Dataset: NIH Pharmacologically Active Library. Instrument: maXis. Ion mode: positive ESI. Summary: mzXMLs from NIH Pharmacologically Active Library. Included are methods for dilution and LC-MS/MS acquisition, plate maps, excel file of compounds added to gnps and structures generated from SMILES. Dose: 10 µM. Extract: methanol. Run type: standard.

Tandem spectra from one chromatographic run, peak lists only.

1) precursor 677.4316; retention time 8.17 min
medium, 5-30%: 675.475, 674.449
strong, >30%: 338.343, 677.427, 149.132, 617.402, 239.094, 339.341, 279.085, 282.278

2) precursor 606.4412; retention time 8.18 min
medium, 5-30%: 604.410, 494.305, 216.131, 277.165, 336.179
strong, >30%: 606.435, 276.157, 258.149, 322.162, 603.396

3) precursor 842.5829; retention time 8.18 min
medium, 5-30%: 783.551, 328.149, 282.147, 670.434, 347.170, 610.408
strong, >30%: 842.576, 272.164, 346.162, 300.159

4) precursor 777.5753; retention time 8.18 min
medium, 5-30%: 46.938, 718.485, 693.992, 721.508, 633.466, 277.097, 486.252, 774.495
strong, >30%: 777.575, 351.186

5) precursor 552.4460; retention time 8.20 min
medium, 5-30%: 107.051, 510.316
strong, >30%: 311.293, 550.626, 552.438, 268.169, 178.119, 368.345, 312.297, 91.054

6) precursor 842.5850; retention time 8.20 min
medium, 5-30%: 254.155, 347.170, 498.286, 282.147, 318.172, 782.552, 228.179
strong, >30%: 842.572, 346.167, 300.156

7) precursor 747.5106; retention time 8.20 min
medium, 5-30%: 711.381, 693.352, 747.502, 205.086, 745.540, 745.490, 744.530
strong, >30%: 709.380, 710.388, 251.092

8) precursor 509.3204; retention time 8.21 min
medium, 5-30%: 314.193, 175.950, 376.207, 135.087, 171.152, 213.794, 485.972, 332.153, 507.327
strong, >30%: 509.317

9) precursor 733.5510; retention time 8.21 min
medium, 5-30%: 591.380, 254.201, 401.344, 725.535, 166.066, 730.653, 171.092, 251.091, 320.162
strong, >30%: 733.547

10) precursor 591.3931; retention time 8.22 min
medium, 5-30%: 193.048, 589.435, 147.045, 211.061, 165.051, 406.203, 480.260, 285.132
strong, >30%: 591.387, 479.262

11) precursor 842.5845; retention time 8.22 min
strong, >30%: 300.162, 227.142, 318.166, 782.552, 328.157, 610.404, 783.556, 722.508, 282.150, 498.286

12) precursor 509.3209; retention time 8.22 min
strong, >30%: 507.363, 137.088, 343.824, 203.014, 472.897, 506.339, 165.120, 111.118, 335.221, 101.058

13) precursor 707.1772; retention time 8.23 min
strong, >30%: 355.072, 357.065, 705.481, 300.053, 281.051, 359.018, 227.051, 223.055, 363.207, 479.320

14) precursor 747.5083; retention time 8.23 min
medium, 5-30%: 711.375, 747.497, 251.091, 205.088, 695.345, 694.352, 689.511
strong, >30%: 709.381, 710.385, 693.352

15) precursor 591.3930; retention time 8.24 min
strong, >30%: 213.075, 479.259, 167.070, 139.075, 481.278, 185.078, 175.037, 482.278, 480.265, 211.060

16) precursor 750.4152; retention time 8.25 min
medium, 5-30%: 693.347, 712.376, 694.349, 695.343, 748.516, 521.235, 251.088
strong, >30%: 709.379, 710.382, 711.381

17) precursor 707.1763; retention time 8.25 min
medium, 5-30%: 607.368
strong, >30%: 707.166, 705.469, 324.145, 303.313, 512.671, 337.320, 681.433, 137.119, 192.102

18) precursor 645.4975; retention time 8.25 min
medium, 5-30%: 177.083, 179.153, 209.077, 620.379, 164.107, 320.229, 414.410, 135.129, 588.396
strong, >30%: 645.492

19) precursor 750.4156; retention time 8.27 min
medium, 5-30%: 712.385, 694.349, 693.350, 695.344, 748.530, 696.356, 655.312
strong, >30%: 709.382, 710.384, 711.380

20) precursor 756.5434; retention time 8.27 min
medium, 5-30%: 472.262, 711.382, 647.452, 584.398, 713.388, 696.503, 274.140
strong, >30%: 756.533, 320.150, 712.386

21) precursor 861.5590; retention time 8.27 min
strong, >30%: 415.176, 861.547, 471.239, 800.525, 219.173, 472.237, 527.297, 205.125, 296.155, 163.108

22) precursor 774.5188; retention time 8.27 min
medium, 5-30%: 260.160, 288.162, 715.493, 258.141
strong, >30%: 774.512, 772.494, 714.484, 295.119, 717.461, 334.161

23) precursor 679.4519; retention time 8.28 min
medium, 5-30%: 366.218, 264.112
strong, >30%: 239.091, 677.428, 193.080, 495.267, 257.104, 551.332, 296.138, 237.075

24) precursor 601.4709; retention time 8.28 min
medium, 5-30%: 329.169, 322.164, 421.241, 434.300, 522.888, 599.516, 222.192, 422.251
strong, >30%: 601.463, 328.166

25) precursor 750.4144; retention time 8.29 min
medium, 5-30%: 693.351, 712.379, 695.344, 694.347, 487.185, 696.350, 387.205
strong, >30%: 709.376, 711.376, 710.380

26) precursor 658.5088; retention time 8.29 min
medium, 5-30%: 549.341, 161.054
strong, >30%: 658.501, 225.076, 179.070, 546.376, 377.200, 601.438, 207.066, 489.311

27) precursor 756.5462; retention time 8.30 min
medium, 5-30%: 713.389, 584.389, 586.395, 228.139, 246.154
strong, >30%: 712.377, 320.148, 274.138, 472.268, 256.129

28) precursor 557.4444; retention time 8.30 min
strong, >30%: 555.388, 445.098, 527.320, 262.092, 135.115, 488.404, 162.091, 184.894, 133.029, 555.454

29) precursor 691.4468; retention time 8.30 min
medium, 5-30%: 688.481, 233.084, 187.075, 519.278, 689.506, 689.493, 252.093
strong, >30%: 251.089, 205.086, 325.165

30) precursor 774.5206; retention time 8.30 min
medium, 5-30%: 295.123, 712.480, 231.103, 277.108, 715.494, 334.164, 714.494, 430.227
strong, >30%: 774.512, 772.488

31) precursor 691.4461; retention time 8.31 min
medium, 5-30%: 233.081, 252.092, 689.489, 187.075, 631.415, 325.168
strong, >30%: 251.091, 205.085, 691.439, 519.292

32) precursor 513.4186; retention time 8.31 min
strong, >30%: 176.143, 157.125, 85.923, 445.276, 124.092, 262.808, 401.219, 482.698, 499.898, 222.097

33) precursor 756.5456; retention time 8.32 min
strong, >30%: 320.145, 712.367, 584.399, 274.143, 360.136, 697.519, 585.391, 302.136, 472.266, 711.374

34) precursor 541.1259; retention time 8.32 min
medium, 5-30%: 523.206, 123.098, 300.060, 330.211, 242.086, 267.104, 495.374, 282.055, 538.407
strong, >30%: 541.125

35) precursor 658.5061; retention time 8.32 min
medium, 5-30%: 377.203, 161.059, 550.336, 549.346, 601.442, 434.234, 197.084
strong, >30%: 225.075, 179.081, 546.374

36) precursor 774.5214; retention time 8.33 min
medium, 5-30%: 270.146, 772.506, 542.351, 316.147, 335.151, 714.473
strong, >30%: 774.510, 334.166, 242.155, 288.155

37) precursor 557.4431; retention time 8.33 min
medium, 5-30%: 500.517, 370.223, 200.980, 96.080, 302.191
strong, >30%: 557.448, 554.851, 555.426, 542.529, 379.747

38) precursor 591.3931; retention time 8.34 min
strong, >30%: 211.055, 479.256, 589.425, 531.372, 532.374, 480.260, 367.134, 533.386, 392.287, 419.252

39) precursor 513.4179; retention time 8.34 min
medium, 5-30%: 207.138, 511.397, 163.898, 176.071, 347.254, 365.140, 272.156, 377.787, 122.098
strong, >30%: 513.411

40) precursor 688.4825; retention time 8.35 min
medium, 5-30%: 187.074, 159.081, 686.467, 459.267
strong, >30%: 251.090, 631.412, 205.086, 688.473, 233.080, 269.102

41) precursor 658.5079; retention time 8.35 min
strong, >30%: 225.078, 658.498, 549.336, 546.370, 591.395, 151.078, 377.202, 108.084, 151.048, 197.074

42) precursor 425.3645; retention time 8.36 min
weak, <5%: 173.115, 365.251, 361.222, 423.236, 134.999, 362.691, 393.284
medium, 5-30%: 423.325, 407.293
strong, >30%: 425.359

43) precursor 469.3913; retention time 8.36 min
medium, 5-30%: 213.107, 368.345, 129.991, 452.125, 238.848, 130.071, 265.032, 283.210, 467.345
strong, >30%: 469.385

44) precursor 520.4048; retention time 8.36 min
medium, 5-30%: 208.060, 209.112, 232.137
strong, >30%: 250.143, 191.110, 296.149, 278.136, 181.122, 149.095, 409.266

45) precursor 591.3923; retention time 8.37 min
strong, >30%: 211.059, 419.239, 479.258, 589.413, 165.053, 212.068, 531.359, 193.052, 335.226, 533.379

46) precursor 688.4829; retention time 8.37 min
medium, 5-30%: 187.076, 459.267, 223.096, 628.457
strong, >30%: 251.091, 269.101, 688.473, 233.081, 205.086, 631.416

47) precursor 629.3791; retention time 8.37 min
medium, 5-30%: 179.073, 286.185, 516.381, 424.256, 153.102, 282.045, 497.312, 618.441, 544.357
strong, >30%: 629.371

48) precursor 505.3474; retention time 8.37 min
strong, >30%: 393.215, 503.447, 503.320, 201.164, 455.747, 153.158, 186.945, 458.150, 313.237, 503.835

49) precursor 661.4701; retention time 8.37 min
strong, >30%: 602.459, 160.065, 107.089, 579.344, 216.923, 94.066, 177.116, 465.430, 659.934, 301.216

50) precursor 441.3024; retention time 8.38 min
strong, >30%: 438.328, 441.302, 399.188, 439.322, 214.157, 105.066, 438.366, 130.987, 353.219, 382.268

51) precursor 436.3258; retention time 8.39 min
weak, <5%: 422.296, 350.213
medium, 5-30%: 380.259, 420.288, 364.227, 381.260, 351.216, 406.274, 421.295
strong, >30%: 436.320

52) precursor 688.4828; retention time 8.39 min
medium, 5-30%: 631.418, 686.433, 325.169, 628.446, 233.082, 576.336, 133.102
strong, >30%: 251.091, 205.085, 269.101

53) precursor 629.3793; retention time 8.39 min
medium, 5-30%: 569.503, 406.222, 431.238, 447.297, 123.116, 626.416, 475.397, 627.449, 335.144
strong, >30%: 629.377

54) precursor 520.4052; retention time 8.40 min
medium, 5-30%: 184.888, 232.126, 116.071
strong, >30%: 250.141, 191.108, 517.386, 278.136, 296.145, 149.094, 163.112

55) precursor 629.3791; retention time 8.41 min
medium, 5-30%: 626.392, 293.920, 267.995, 369.159, 254.962, 431.370, 55.004, 158.971, 347.179
strong, >30%: 629.370

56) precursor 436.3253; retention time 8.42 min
medium, 5-30%: 420.288, 364.230, 406.265, 311.053, 228.063, 377.207, 165.164, 149.026, 211.122
strong, >30%: 436.319

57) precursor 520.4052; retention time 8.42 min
medium, 5-30%: 232.131, 163.113, 296.145
strong, >30%: 250.143, 278.139, 191.106, 149.095, 190.121, 408.270, 251.148

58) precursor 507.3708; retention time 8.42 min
medium, 5-30%: 274.340, 281.087, 151.150, 197.111, 220.211, 135.003, 334.805, 468.337, 97.060
strong, >30%: 505.333

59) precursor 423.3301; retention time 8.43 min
strong, >30%: 407.283, 420.301, 392.243, 366.239, 393.245, 351.215, 162.134, 100.105, 110.094, 224.121

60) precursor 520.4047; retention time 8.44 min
medium, 5-30%: 173.092, 408.268, 278.136, 208.133, 163.115, 192.110
strong, >30%: 250.142, 191.107, 251.146, 149.095

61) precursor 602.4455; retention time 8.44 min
medium, 5-30%: 602.437, 189.053, 133.064, 493.276
strong, >30%: 225.074, 545.378, 207.064, 433.254, 161.058, 179.069

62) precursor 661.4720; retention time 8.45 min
medium, 5-30%: 489.310, 495.255, 549.327, 601.416, 157.107, 169.077, 127.118, 394.248
strong, >30%: 661.465, 207.064

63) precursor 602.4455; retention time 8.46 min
medium, 5-30%: 600.420, 493.275
strong, >30%: 225.075, 490.310, 545.381, 207.064, 179.070, 161.060, 433.253, 133.065

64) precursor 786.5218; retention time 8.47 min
strong, >30%: 726.498, 254.154, 346.165, 300.158, 272.169, 318.168, 666.472, 301.160, 727.496, 674.390

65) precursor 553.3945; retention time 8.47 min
medium, 5-30%: 551.626, 369.202, 550.336, 550.641, 418.268, 109.103, 497.148, 127.038
strong, >30%: 553.386, 551.363

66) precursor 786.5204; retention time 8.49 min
medium, 5-30%: 726.492, 254.157, 346.162, 272.161, 442.218, 615.365, 347.174, 328.155
strong, >30%: 786.510, 300.158

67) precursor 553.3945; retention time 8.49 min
medium, 5-30%: 551.650, 550.630, 550.520, 156.067, 124.081, 260.137, 103.896, 158.963
strong, >30%: 553.386, 551.357

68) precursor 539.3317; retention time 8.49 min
medium, 5-30%: 441.213, 442.213, 69.943, 62.897, 386.160, 456.343, 436.895, 441.061
strong, >30%: 497.280, 498.281

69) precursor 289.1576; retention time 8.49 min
strong, >30%: 287.011, 86.879, 186.120, 171.092, 105.068, 190.152, 140.142, 162.094, 260.128, 121.062

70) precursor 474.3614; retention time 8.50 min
strong, >30%: 362.247, 471.484, 161.120, 296.249, 251.189, 281.238, 144.083, 160.119, 204.108, 271.232

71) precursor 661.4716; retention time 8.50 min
strong, >30%: 327.087, 489.318, 225.075, 659.507, 64.055, 144.071, 166.066, 515.479, 265.967, 124.087

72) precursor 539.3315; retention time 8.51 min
weak, <5%: 252.048
medium, 5-30%: 442.215, 499.281, 537.342, 235.052, 107.087, 309.117
strong, >30%: 497.276, 498.283, 441.215

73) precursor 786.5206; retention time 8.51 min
medium, 5-30%: 726.495, 300.158, 554.339, 318.175, 347.167, 272.162, 727.504, 217.081
strong, >30%: 786.512, 346.162

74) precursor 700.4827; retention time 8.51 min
medium, 5-30%: 640.451, 274.145, 416.206, 228.136, 528.329, 588.349, 256.132, 302.138
strong, >30%: 700.474, 320.148

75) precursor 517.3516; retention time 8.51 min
medium, 5-30%: 307.105, 364.176, 515.353, 407.238, 219.837, 159.115, 250.126
strong, >30%: 251.046, 363.170, 308.115

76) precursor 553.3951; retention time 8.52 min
medium, 5-30%: 333.161, 298.335, 413.228
strong, >30%: 550.633, 551.366, 551.629, 551.444, 405.292, 413.705, 217.086

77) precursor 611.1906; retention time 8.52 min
strong, >30%: 355.068, 281.054, 299.063, 147.066, 221.085, 282.050, 283.051, 149.045, 266.996, 300.060

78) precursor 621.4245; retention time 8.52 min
medium, 5-30%: 619.392, 226.946, 184.894, 208.177, 340.371, 619.113, 375.242, 308.836, 159.102
strong, >30%: 621.417

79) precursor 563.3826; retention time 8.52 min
strong, >30%: 561.375, 393.175, 367.723, 307.111, 560.369, 419.217, 421.249, 475.311, 346.342, 537.327

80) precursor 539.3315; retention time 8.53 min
medium, 5-30%: 439.026, 498.272, 355.322, 486.471, 158.959, 269.229, 146.099
strong, >30%: 497.275, 441.227, 537.360

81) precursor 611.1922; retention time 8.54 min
strong, >30%: 355.069, 285.008, 149.045, 281.051, 267.001, 299.056, 287.013, 221.083, 356.065, 286.010

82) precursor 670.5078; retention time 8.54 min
strong, >30%: 334.126, 558.371, 559.375, 446.255, 87.975, 551.448, 667.535, 472.058, 186.122, 399.009

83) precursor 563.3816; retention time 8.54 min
medium, 5-30%: 272.163, 357.139, 251.056, 552.613, 163.032, 226.951
strong, >30%: 561.401, 340.283, 450.485, 123.116

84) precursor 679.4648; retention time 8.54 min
medium, 5-30%: 519.372, 173.052, 567.329, 512.247, 399.136, 623.385, 677.447, 455.205, 570.987
strong, >30%: 679.457

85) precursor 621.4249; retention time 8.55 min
medium, 5-30%: 619.906, 124.069, 617.917, 618.416, 618.130, 370.733, 303.036
strong, >30%: 621.418, 122.094, 619.405

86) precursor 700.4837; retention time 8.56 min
medium, 5-30%: 320.148, 588.348, 528.327, 641.455, 228.137, 302.135, 416.196, 274.146
strong, >30%: 700.474, 640.452

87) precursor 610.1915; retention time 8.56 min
strong, >30%: 355.070, 221.083, 285.009, 281.049, 299.061, 356.075, 267.000, 283.023, 282.053, 418.998

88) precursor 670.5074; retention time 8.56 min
medium, 5-30%: 446.249, 559.381, 447.250, 447.289, 667.092, 104.980, 334.116, 519.357
strong, >30%: 670.501, 558.374

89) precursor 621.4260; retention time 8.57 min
medium, 5-30%: 619.406, 124.089, 618.434, 239.101, 165.069, 93.069, 619.717, 167.108, 125.094
strong, >30%: 621.422

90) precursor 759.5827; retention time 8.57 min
medium, 5-30%: 647.447, 756.525, 757.533, 423.196, 149.044, 281.052
strong, >30%: 759.571, 757.553, 221.083, 757.524

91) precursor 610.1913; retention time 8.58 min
strong, >30%: 266.997, 355.071, 285.009, 608.423, 299.057, 281.051, 221.082, 356.071, 418.996, 149.045

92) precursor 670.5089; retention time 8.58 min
medium, 5-30%: 446.248, 428.232, 559.391, 560.376, 275.196, 563.385, 667.412, 519.373
strong, >30%: 670.499, 558.378

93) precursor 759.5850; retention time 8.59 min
medium, 5-30%: 343.016
strong, >30%: 759.576, 281.050, 221.087, 299.058, 647.451, 149.044, 341.018, 360.032, 326.974

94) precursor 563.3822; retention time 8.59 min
medium, 5-30%: 525.902, 274.210, 561.395, 561.852, 538.842, 149.127, 157.175, 469.282, 560.390
strong, >30%: 563.377

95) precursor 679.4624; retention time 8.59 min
medium, 5-30%: 676.518, 623.384, 437.806, 221.078, 256.166, 182.193, 608.434
strong, >30%: 679.459, 677.459, 519.378

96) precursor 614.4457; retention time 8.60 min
medium, 5-30%: 149.045, 503.315, 223.084, 281.053, 391.192, 287.009, 428.244
strong, >30%: 614.438, 502.317, 390.189

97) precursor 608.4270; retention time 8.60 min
medium, 5-30%: 355.070, 285.006, 299.062, 326.970, 221.083, 147.063, 149.045, 281.049, 266.997
strong, >30%: 608.420

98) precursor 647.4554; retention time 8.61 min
medium, 5-30%: 609.417, 535.323, 536.325, 423.203, 276.107, 610.438, 276.128, 115.085
strong, >30%: 647.446, 608.418

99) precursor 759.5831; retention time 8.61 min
medium, 5-30%: 299.060, 147.062, 415.036, 648.443, 221.088, 757.544
strong, >30%: 759.572, 149.042, 281.051, 341.020

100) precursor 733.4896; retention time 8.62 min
strong, >30%: 733.488, 669.427, 622.390, 619.276, 675.365, 561.338, 557.283, 469.223, 557.313, 279.084

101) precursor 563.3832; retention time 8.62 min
medium, 5-30%: 561.392, 553.867, 226.953, 151.111, 560.363, 158.962, 369.223, 520.061, 549.427
strong, >30%: 563.380

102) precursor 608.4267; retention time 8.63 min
strong, >30%: 281.049, 221.081, 355.073, 606.416, 285.010, 147.067, 344.984, 267.001, 400.990, 356.077

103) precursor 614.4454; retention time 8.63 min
medium, 5-30%: 372.182, 446.243, 612.404, 401.984, 356.056, 158.963, 541.102
strong, >30%: 502.313, 503.317, 390.186

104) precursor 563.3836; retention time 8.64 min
medium, 5-30%: 561.324, 506.886, 283.153, 136.044, 523.383, 158.964, 318.980, 276.117
strong, >30%: 563.379, 561.378

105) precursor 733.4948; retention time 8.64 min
strong, >30%: 148.113, 673.462, 147.091, 730.451, 561.336, 150.128, 669.420, 561.356, 156.960, 235.098

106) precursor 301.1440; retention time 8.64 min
strong, >30%: 212.235, 204.181, 299.217, 198.121, 141.126, 184.118, 213.151, 276.160, 212.112, 189.110

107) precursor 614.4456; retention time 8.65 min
medium, 5-30%: 502.313, 503.308, 390.187, 221.084, 391.192, 402.987, 611.441, 612.420, 271.864
strong, >30%: 614.438

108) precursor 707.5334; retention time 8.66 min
medium, 5-30%: 418.249, 123.096, 124.083, 107.077, 420.252, 586.438, 475.311
strong, >30%: 122.097, 474.313, 530.375

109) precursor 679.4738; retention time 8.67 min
strong, >30%: 677.447, 530.384, 676.443, 94.065, 474.297, 402.260, 415.930, 594.368, 391.247, 400.975

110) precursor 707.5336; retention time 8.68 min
medium, 5-30%: 123.092, 474.315, 418.253, 530.381, 475.318, 362.181, 672.466, 704.523, 158.964
strong, >30%: 122.096

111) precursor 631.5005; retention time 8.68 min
strong, >30%: 474.311, 226.951, 362.199, 418.246, 475.323, 363.192, 587.453, 521.314, 179.108, 530.366

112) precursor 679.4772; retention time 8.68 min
strong, >30%: 677.441, 391.247, 609.444, 122.095, 235.056, 308.902, 496.278, 280.193, 532.847, 299.150

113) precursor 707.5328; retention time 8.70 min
medium, 5-30%: 474.313, 220.064, 158.961, 705.487, 208.142, 530.394
strong, >30%: 122.096, 530.358, 418.236, 129.987

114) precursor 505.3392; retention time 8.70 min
strong, >30%: 269.026, 390.818, 143.085, 462.810, 232.166, 465.348, 147.119, 415.951, 475.284, 392.464

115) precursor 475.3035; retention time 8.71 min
strong, >30%: 251.049, 307.117, 473.345, 252.062, 121.077, 245.726, 183.918, 308.118, 193.030, 219.200

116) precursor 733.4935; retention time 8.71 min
strong, >30%: 391.275, 733.500, 150.128, 226.948, 621.345, 731.519, 673.466, 409.441, 545.384, 132.988

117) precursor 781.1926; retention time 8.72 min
medium, 5-30%: 734.475, 622.358, 219.058, 329.209, 778.516, 230.141, 225.062, 727.453
strong, >30%: 781.186, 356.070

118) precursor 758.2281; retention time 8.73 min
strong, >30%: 299.061, 281.050, 341.023, 326.965, 147.065, 300.057, 282.055, 355.070, 415.039, 429.094
